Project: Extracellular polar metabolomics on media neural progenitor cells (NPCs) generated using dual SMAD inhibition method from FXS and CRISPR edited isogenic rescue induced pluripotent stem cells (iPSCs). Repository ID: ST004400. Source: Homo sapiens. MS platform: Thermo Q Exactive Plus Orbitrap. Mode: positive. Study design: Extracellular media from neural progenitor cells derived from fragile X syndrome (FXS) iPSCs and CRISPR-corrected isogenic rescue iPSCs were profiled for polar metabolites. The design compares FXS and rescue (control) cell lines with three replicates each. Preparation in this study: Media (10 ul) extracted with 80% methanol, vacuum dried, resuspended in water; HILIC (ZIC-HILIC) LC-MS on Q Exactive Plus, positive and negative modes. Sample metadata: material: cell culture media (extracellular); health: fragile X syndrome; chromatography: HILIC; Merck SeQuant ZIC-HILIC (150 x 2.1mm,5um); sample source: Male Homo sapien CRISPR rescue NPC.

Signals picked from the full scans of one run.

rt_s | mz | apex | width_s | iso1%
538 | 94.045 | 7.9e4 | 19 | -
538 | 148.116 | 6.3e4 | 65 | -
538 | 96.064 | 5.7e4 | 9 | -
538 | 117.066 | 4.6e4 | 12 | -
539 | 124.041 | 3.3e5 | 16 | -
539 | 184.073 | 3.2e5 | 37 | -
539 | 213.159 | 6.6e4 | 35 | -
539 | 150.091 | 4.8e4 | 22 | -
542 | 73.077 | 2.0e5 | 50 | -
542 | 245.074 | 1.6e5 | 13 | -
542 | 200.139 | 6.8e4 | 50 | -
542 | 140.126 | 6.7e4 | 32 | -
542 | 207.017 | 5.6e4 | 13 | -
544 | 165.102 | 4.2e5 | 80 | -
544 | 176.118 | 3.7e5 | 52 | -
544 | 118.082 | 1.7e5 | 27 | -
544 | 167.154 | 1.3e5 | 86 | -
544 | 167.118 | 1.3e5 | 63 | -
544 | 118.091 | 1.3e5 | 63 | -
544 | 130.123 | 1.2e5 | 50 | -
544 | 230.140 | 1.2e5 | 65 | -
544 | 146.027 | 9.9e4 | 36 | -
544 | 150.102 | 9.8e4 | 56 | -
544 | 242.284 | 9.4e4 | 79 | -
544 | 120.091 | 8.8e4 | 85 | -
544 | 273.253 | 7.6e4 | 60 | -
544 | 176.139 | 7.3e4 | 40 | -
544 | 91.095 | 6.4e4 | 39 | -
544 | 154.050 | 5.8e4 | 10 | -
544 | 252.048 | 5.7e4 | 14 | -
544 | 149.107 | 5.7e4 | 35 | -
544 | 117.139 | 5.1e4 | 10 | -
544 | 100.087 | 4.4e4 | 10 | -
545 | 192.113 | 3.3e5 | 63 | -
545 | 164.118 | 2.7e5 | 45 | -
545 | 172.071 | 1.5e5 | 13 | -
545 | 162.102 | 1.4e5 | 52 | -
545 | 212.212 | 1.3e5 | 102 | -
545 | 143.118 | 1.2e5 | 63 | -
545 | 277.150 | 9.6e4 | 9 | -
545 | 112.095 | 8.2e4 | 50 | -
545 | 137.107 | 7.9e4 | 80 | -
545 | 388.181 | 7.8e4 | 24 | -
545 | 118.092 | 7.2e4 | 16 | -
545 | 248.139 | 7.2e4 | 14 | -
545 | 163.144 | 6.4e4 | 26 | -
545 | 130.106 | 6.4e4 | 10 | -
545 | 178.105 | 6.3e4 | 12 | -
545 | 88.087 | 6.3e4 | 14 | -
545 | 278.994 | 6.1e4 | 40 | -
545 | 192.138 | 5.9e4 | 20 | -
545 | 225.123 | 5.7e4 | 24 | -
547 | 192.032 | 2.2e5 | 27 | -
547 | 140.070 | 1.1e5 | 29 | -
547 | 298.101 | 8.2e4 | 14 | -
547 | 132.077 | 6.0e4 | 12 | -
547 | 145.170 | 5.2e4 | 12 | -
548 | 128.126 | 7.0e4 | 13 | -
548 | 97.029 | 6.1e4 | 12 | -
548 | 150.112 | 6.0e4 | 29 | -
549 | 146.980 | 3.2e5 | 110 | -
549 | 130.097 | 8.1e4 | 39 | -
549 | 114.128 | 7.9e4 | 60 | -
549 | 237.196 | 6.9e4 | 14 | -
549 | 232.040 | 5.4e4 | 17 | -
549 | 248.196 | 5.3e4 | 14 | -
551 | 144.102 | 1.5e5 | 67 | -
551 | 180.102 | 7.7e4 | 43 | -
551 | 176.070 | 6.4e4 | 26 | -
551 | 157.170 | 5.9e4 | 16 | -
552 | 174.160 | 6.5e4 | 58 | -
554 | 298.052 | 9.5e4 | 26 | -
554 | 115.106 | 5.4e4 | 10 | -
554 | 128.082 | 5.2e4 | 16 | -
555 | 187.144 | 9.9e4 | 73 | -
555 | 96.064 | 5.8e4 | 43 | -
555 | 126.066 | 5.6e4 | 29 | -
555 | 76.040 | 5.3e4 | 9 | -
555 | 156.102 | 4.7e4 | 10 | -
557 | 178.086 | 5.0e4 | 12 | -
557 | 117.139 | 4.4e4 | 12 | -
558 | 122.060 | 6.8e4 | 24 | -
560 | 215.175 | 2.5e5 | 53 | -
560 | 282.202 | 6.7e4 | 58 | -
560 | 108.058 | 6.3e4 | 13 | -
560 | 207.017 | 5.7e4 | 20 | -
560 | 128.107 | 4.8e4 | 20 | -
561 | 104.091 | 8.7e4 | 16 | -
561 | 89.073 | 6.6e4 | 43 | -
561 | 133.133 | 5.7e4 | 13 | -
561 | 116.126 | 5.1e4 | 20 | -
561 | 205.097 | 4.1e4 | 10 | -
562 | 304.027 | 1.2e5 | 19 | -
562 | 96.958 | 6.3e4 | 29 | -
562 | 152.057 | 6.0e4 | 17 | -
562 | 255.155 | 5.7e4 | 26 | -
562 | 129.122 | 4.4e4 | 14 | -
564 | 310.114 | 7.8e4 | 58 | -
564 | 248.196 | 7.5e4 | 20 | -
564 | 122.096 | 6.9e4 | 13 | -
